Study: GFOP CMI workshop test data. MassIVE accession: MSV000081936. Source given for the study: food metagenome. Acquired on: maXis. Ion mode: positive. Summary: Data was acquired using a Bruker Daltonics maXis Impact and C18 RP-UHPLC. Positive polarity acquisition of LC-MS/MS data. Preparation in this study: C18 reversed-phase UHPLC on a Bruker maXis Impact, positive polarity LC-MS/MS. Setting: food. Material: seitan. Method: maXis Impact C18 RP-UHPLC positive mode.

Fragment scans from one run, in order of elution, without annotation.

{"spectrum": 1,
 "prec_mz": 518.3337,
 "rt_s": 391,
 "mz": [86.0983,104.1091,125.0018,184.0765,185.0801,518.3337],
 "intensity": [43,203,77,999,61,202]}

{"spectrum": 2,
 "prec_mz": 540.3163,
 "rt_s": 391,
 "mz": [104.1080,146.9851,164.9921,335.2617,336.2714,481.2415,482.2443,483.2529,540.3175],
 "intensity": [160,266,46,107,44,999,305,42,170]}

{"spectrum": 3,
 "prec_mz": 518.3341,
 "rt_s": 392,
 "mz": [104.1082,125.0018,184.0763,185.0799,460.2211,518.3336],
 "intensity": [191,55,999,49,81,184]}

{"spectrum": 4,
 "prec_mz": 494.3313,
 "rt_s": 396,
 "mz": [104.1079,184.0751,185.0779,494.3353],
 "intensity": [168,999,81,245]}

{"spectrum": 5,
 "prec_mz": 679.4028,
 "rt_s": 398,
 "mz": [123.1184,147.1189,151.1513,161.1360,163.0638,175.1519,189.1653,245.2302,246.2358,263.2411,264.2436,337.2450,337.2796,338.2828],
 "intensity": [100,78,93,118,94,79,78,659,110,999,304,107,810,220]}

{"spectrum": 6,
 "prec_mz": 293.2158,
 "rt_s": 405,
 "mz": [95.0510,151.1142,152.1183,163.1134],
 "intensity": [171,999,104,45]}

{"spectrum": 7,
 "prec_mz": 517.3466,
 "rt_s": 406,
 "mz": [184.0759,185.0817,261.2295,461.2122,473.2086],
 "intensity": [999,65,51,65,124]}

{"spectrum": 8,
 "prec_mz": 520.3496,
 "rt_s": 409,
 "mz": [104.1090,125.0020,184.0766,185.0799,502.3385,520.3494],
 "intensity": [202,61,999,66,47,239]}

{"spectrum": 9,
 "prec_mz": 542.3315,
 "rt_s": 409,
 "mz": [104.1090,146.9845,337.2799,473.2071,483.2571,484.2603,485.2626,502.3383,542.3326],
 "intensity": [294,173,116,44,999,277,46,66,183]}

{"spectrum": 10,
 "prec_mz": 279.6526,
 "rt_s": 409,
 "mz": [104.1092,112.9938,125.0020,131.0036,136.9330,139.0365,149.0154,154.9444,172.9563,180.9603,184.0767,198.9718,216.9827,228.9826],
 "intensity": [536,326,200,286,224,183,163,353,232,311,999,348,436,223]}

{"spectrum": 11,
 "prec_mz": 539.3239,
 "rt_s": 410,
 "mz": [86.0988,104.1086,146.9839,337.2124,337.2794,473.2052,483.2574,484.2601,502.3397,509.7851,539.3244],
 "intensity": [55,366,175,51,143,67,999,164,91,50,63]}

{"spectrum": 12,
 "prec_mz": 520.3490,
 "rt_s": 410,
 "mz": [86.0982,104.1088,125.0017,184.0764,185.0800,502.3370,520.3495],
 "intensity": [44,220,70,999,61,40,189]}
